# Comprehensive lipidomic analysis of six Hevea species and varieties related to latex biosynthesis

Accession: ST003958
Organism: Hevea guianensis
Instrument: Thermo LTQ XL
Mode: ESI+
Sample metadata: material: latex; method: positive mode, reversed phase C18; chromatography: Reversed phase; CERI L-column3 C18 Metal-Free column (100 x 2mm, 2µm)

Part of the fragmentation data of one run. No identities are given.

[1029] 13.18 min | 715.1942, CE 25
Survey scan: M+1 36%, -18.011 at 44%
strong (>30%): 121.0280 697.1843
medium (5-30%): 324.9808 386.1538 421.1298 510.7723

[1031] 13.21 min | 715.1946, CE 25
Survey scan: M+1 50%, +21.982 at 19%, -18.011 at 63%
strong (>30%): 121.0279 697.1815
medium (5-30%): 125.9170 222.2348 435.2763 437.0671 438.9152 453.4550 559.3691 566.6110

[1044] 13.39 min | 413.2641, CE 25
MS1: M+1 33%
strong (>30%): 413.2662
medium (5-30%): 118.1340 126.8486 134.9794 159.0784 171.8801 196.1981 201.8533 283.2086

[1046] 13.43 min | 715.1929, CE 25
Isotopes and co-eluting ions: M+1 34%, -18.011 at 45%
strong (>30%): 121.0280 697.1812
medium (5-30%): 146.0301 293.7759 317.8101 499.3867 612.3801

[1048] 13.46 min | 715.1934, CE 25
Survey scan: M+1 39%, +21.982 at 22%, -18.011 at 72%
strong (>30%): 121.0280 697.1812
medium (5-30%): 107.1159 240.0812 358.7874 365.9423 565.2332 591.2072 621.0288 699.6334

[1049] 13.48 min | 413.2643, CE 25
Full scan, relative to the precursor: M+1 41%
strong (>30%): 413.2657
medium (5-30%): 132.8967 155.1973 185.8321 218.9136 219.7424 259.9090 327.8408 329.7878 387.6592

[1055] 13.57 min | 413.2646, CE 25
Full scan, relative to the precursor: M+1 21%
strong (>30%): 413.2652
medium (5-30%): 154.8570 162.1022 255.8415 274.8053 292.7399 302.0065 373.6611

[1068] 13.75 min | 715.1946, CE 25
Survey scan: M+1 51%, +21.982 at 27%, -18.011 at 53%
strong (>30%): 121.0278 697.1814
medium (5-30%): 109.9126 110.0317 113.1451 230.7944 477.3260 600.7851 652.5797

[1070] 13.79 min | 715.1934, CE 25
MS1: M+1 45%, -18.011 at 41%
strong (>30%): 121.0280 697.1828
medium (5-30%): 237.8445 255.8571 287.7622 341.1444

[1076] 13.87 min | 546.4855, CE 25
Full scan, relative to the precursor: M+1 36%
strong (>30%): 546.4879
medium (5-30%): 116.0915 120.8970 122.0662 190.9681 213.0582 281.7773 281.8352 289.0528

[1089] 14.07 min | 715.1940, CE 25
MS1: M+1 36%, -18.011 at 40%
strong (>30%): 121.0280 697.1856
medium (5-30%): 146.0473 514.8318

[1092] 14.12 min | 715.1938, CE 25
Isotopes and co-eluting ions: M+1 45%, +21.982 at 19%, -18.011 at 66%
strong (>30%): 121.0280 697.1814
medium (5-30%): 116.1304 236.2549 254.8666 295.6825 356.0212 517.9693 535.5828 624.7342

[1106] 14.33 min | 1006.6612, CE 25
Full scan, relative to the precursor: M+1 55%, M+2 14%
strong (>30%): 196.7974 257.8856 364.2231 385.0874 505.1360 510.8640 528.0153 532.3635 693.4367 878.6348

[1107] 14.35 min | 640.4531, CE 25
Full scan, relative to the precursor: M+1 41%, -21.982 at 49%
strong (>30%): 640.4517
weak (<5%): 128.8439 145.9090 207.1046 385.2556 395.3387 564.8458 579.8194

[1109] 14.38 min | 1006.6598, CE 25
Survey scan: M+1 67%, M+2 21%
strong (>30%): 112.0353 163.7928 285.8690 291.1100 309.0657 311.8441 488.3249 574.4180 709.3195 929.7355

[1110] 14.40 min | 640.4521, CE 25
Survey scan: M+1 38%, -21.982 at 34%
strong (>30%): 640.4535
medium (5-30%): 621.1597
weak (<5%): 126.1427 240.9325 252.1383 351.8675 440.7999 462.9661 527.7304 634.0096

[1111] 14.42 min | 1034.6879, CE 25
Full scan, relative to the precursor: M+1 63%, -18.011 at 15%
strong (>30%): 266.1377 317.8385 373.1867 423.0810 432.1442 457.5232 479.0951 553.0480 563.9554 1034.6750

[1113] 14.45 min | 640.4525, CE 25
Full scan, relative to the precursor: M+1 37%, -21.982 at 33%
strong (>30%): 640.4539
medium (5-30%): 621.1543
weak (<5%): 138.0014 188.1637 202.8747 230.8885 266.9623 314.8899 505.1070 505.4887

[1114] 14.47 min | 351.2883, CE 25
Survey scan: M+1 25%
strong (>30%): 351.2881
medium (5-30%): 119.1091 144.9627 145.1243 188.9337 199.0956 305.2467 329.3187

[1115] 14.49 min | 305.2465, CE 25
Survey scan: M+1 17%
strong (>30%): 305.2464
medium (5-30%): 128.0288 218.0207 219.9235 269.1090

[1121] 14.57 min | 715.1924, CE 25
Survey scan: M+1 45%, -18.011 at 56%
strong (>30%): 121.0279 697.1830
medium (5-30%): 168.0884 285.1903 370.7065 507.1582 587.8658

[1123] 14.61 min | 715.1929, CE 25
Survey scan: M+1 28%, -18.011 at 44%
strong (>30%): 121.0280 697.1807
medium (5-30%): 140.9171 143.0001 207.9448 233.1023 275.7804 373.7749 438.0410 477.3330

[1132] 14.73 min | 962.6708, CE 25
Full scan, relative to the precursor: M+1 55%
strong (>30%): 962.6744
medium (5-30%): 158.1362 195.1508 196.8358 227.1128 253.2973 499.7684 623.3497 633.1770 679.5677

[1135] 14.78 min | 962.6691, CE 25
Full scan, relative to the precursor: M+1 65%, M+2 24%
strong (>30%): 962.6672
medium (5-30%): 226.1208 252.2587 317.2828 373.3267 855.8993

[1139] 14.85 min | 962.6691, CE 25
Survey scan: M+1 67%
strong (>30%): 962.6673
medium (5-30%): 118.1318 138.9602 214.8779 247.0670 355.9853 413.4485 739.3777
weak (<5%): 418.0462

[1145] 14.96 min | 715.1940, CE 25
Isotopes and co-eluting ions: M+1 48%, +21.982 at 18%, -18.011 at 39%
strong (>30%): 121.0278 697.1823
medium (5-30%): 135.1285 141.1432 192.0616 365.3875 417.1014 437.4261 551.7312 647.3495

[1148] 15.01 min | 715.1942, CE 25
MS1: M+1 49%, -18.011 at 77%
strong (>30%): 121.0279 697.1818
medium (5-30%): 179.1131 354.3415 368.1579 388.4366 389.0961 537.4783 544.9328

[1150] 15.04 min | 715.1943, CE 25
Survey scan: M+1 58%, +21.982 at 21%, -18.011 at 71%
strong (>30%): 121.0282 697.1791
medium (5-30%): 137.0959 162.1398 173.7875 179.2312 251.0147 263.9611 431.7467 538.3280

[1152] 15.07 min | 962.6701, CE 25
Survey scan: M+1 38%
strong (>30%): 124.8938 352.7588 399.4180 482.4898 614.7781 837.4823 962.6691

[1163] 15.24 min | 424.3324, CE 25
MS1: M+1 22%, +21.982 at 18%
strong (>30%): 424.3323
medium (5-30%): 159.0568 164.0850 164.2031 165.0901 180.8424 203.1085 245.9907 290.6934 299.1319
